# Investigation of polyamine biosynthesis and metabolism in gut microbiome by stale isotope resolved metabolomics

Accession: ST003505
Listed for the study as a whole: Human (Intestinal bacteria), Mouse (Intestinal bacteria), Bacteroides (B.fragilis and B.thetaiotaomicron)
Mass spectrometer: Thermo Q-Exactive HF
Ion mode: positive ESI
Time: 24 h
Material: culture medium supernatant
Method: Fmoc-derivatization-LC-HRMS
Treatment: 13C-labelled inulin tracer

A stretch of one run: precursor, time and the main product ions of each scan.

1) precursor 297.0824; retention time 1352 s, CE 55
1. 138.905(0.80)
2. 169.135(0.83)
3. 190.071(0.95)
4. 221.824(1.00)

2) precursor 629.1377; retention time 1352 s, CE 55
1. 56.960(0.77)
2. 151.821(1.00)
3. 162.847(0.93)
4. 303.065(0.98)
5. 357.335(0.97)
6. 430.281(0.99)

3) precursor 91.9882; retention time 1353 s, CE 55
1. 51.445(0.68)
2. 62.175(1.00)
3. 71.030(0.86)
4. 85.369(0.98)

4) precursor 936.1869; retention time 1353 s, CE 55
1. 80.924(0.75)
2. 147.043(1.00)
3. 197.961(0.89)
4. 236.735(0.90)
5. 587.684(0.96)
6. 755.794(0.97)

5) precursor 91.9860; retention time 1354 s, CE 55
1. 55.825(0.85)
2. 63.212(0.82)
3. 63.522(0.86)
4. 85.041(1.00)
5. 90.032(1.00)

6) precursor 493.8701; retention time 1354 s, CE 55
1. 54.158(0.79)
2. 88.805(1.00)
3. 91.905(0.99)

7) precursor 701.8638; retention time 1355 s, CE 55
1. 61.333(0.88)
2. 82.861(0.80)
3. 91.852(1.00)
4. 160.165(0.99)
5. 250.630(0.89)
6. 383.860(0.94)

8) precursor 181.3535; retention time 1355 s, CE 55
1. 51.920(0.81)
2. 54.559(0.70)
3. 58.501(0.76)
4. 62.088(1.00)
5. 67.890(0.92)
6. 69.422(0.77)
7. 75.548(0.97)
8. 79.427(0.88)
9. 85.506(0.84)

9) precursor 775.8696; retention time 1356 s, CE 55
1. 86.883(0.82)
2. 619.438(0.90)
3. 697.030(1.00)
4. 723.559(0.91)
5. 763.293(0.91)

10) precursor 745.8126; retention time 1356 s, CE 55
1. 71.053(0.79)
2. 86.080(0.81)
3. 196.051(0.93)
4. 239.057(0.85)
5. 242.125(0.85)
6. 346.882(0.97)
7. 548.629(1.00)

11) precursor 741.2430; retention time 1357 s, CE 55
1. 55.940(0.76)
2. 112.985(0.80)
3. 137.984(0.73)
4. 346.931(1.00)
5. 546.149(0.94)

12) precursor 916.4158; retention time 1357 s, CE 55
1. 178.051(0.65)
2. 235.031(0.74)
3. 788.929(0.81)
4. 872.359(0.81)
5. 887.286(1.00)

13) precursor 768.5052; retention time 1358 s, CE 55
1. 139.038(0.86)
2. 253.291(0.83)
3. 366.281(1.00)
4. 387.406(0.93)
5. 402.802(0.93)
6. 721.790(0.90)

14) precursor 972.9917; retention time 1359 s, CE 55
1. 72.556(0.93)
2. 80.527(0.83)
3. 124.463(0.81)
4. 137.586(0.82)
5. 142.583(0.77)
6. 208.316(0.89)
7. 233.048(0.92)
8. 417.044(1.00)
9. 959.098(0.87)

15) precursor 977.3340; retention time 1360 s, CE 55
1. 74.622(0.94)
2. 88.254(0.85)
3. 169.706(0.97)
4. 210.642(0.94)
5. 360.753(0.91)
6. 904.579(1.00)

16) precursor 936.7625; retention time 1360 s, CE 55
1. 115.079(0.64)
2. 158.032(0.60)
3. 203.260(0.73)
4. 536.513(1.00)
5. 871.810(0.85)

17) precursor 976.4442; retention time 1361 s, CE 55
1. 134.982(0.86)
2. 149.151(0.85)
3. 246.193(0.77)
4. 378.144(1.00)
5. 908.073(1.00)

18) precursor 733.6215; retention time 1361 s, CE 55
1. 51.941(0.79)
2. 63.895(0.75)
3. 129.910(0.92)
4. 252.990(0.98)
5. 393.751(0.91)
6. 667.865(1.00)

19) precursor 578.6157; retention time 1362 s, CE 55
1. 51.048(0.60)
2. 53.502(0.72)
3. 53.712(0.72)
4. 66.847(0.84)
5. 175.361(1.00)
6. 196.554(0.79)
7. 207.614(0.81)
8. 238.819(0.93)
9. 241.506(0.94)
10. 355.460(0.88)
11. 494.981(0.99)

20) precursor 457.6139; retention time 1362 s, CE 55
1. 53.799(0.79)
2. 70.496(0.90)
3. 72.086(0.80)
4. 73.444(0.96)
5. 75.931(1.00)
6. 90.365(0.89)

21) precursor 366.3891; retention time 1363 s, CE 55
1. 54.897(0.64)
2. 85.866(0.69)
3. 167.216(0.78)
4. 261.720(1.00)
5. 287.010(0.76)

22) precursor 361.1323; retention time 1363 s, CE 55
1. 55.343(0.77)
2. 74.145(0.89)
3. 78.568(0.79)
4. 80.693(0.86)
5. 87.912(0.80)
6. 106.471(0.82)
7. 108.077(0.85)
8. 119.284(1.00)

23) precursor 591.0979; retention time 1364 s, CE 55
1. 89.151(0.96)
2. 115.371(0.91)
3. 117.929(0.92)
4. 121.258(0.93)
5. 245.062(1.00)
6. 290.720(0.90)
7. 341.458(1.00)

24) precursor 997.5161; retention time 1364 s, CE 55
1. 69.063(0.85)
2. 474.193(0.95)
3. 736.308(0.98)
4. 942.911(1.00)

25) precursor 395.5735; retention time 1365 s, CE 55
1. 62.580(0.80)
2. 85.157(0.82)
3. 87.600(0.74)
4. 131.482(0.98)
5. 144.586(0.93)
6. 150.876(0.96)
7. 154.472(1.00)
8. 159.616(0.88)

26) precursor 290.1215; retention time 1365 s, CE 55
1. 52.102(0.67)
2. 54.466(0.70)
3. 57.001(0.69)
4. 60.181(0.75)
5. 60.576(0.85)
6. 84.601(0.86)
7. 89.151(0.86)
8. 96.515(1.00)
9. 98.248(0.94)
10. 100.156(0.88)
11. 101.775(0.79)
12. 131.808(0.89)
13. 223.153(1.00)
14. 280.171(0.88)

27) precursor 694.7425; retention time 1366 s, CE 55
1. 62.041(0.73)
2. 69.100(0.71)
3. 74.974(0.82)
4. 99.940(0.73)
5. 126.899(0.81)
6. 223.779(0.91)
7. 354.318(1.00)
8. 395.832(1.00)
9. 405.009(1.00)

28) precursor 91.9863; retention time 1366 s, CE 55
1. 52.953(0.80)
2. 54.946(0.74)
3. 62.978(0.97)
4. 80.713(1.00)

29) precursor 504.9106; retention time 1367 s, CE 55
1. 125.914(0.89)
2. 180.114(1.00)
3. 193.139(0.89)
4. 502.668(0.98)

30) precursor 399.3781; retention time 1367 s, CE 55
1. 57.223(0.74)
2. 61.442(0.77)
3. 66.318(0.71)
4. 86.673(0.82)
5. 92.746(0.76)
6. 117.576(0.80)
7. 131.007(0.86)
8. 186.659(1.00)
9. 304.856(0.92)
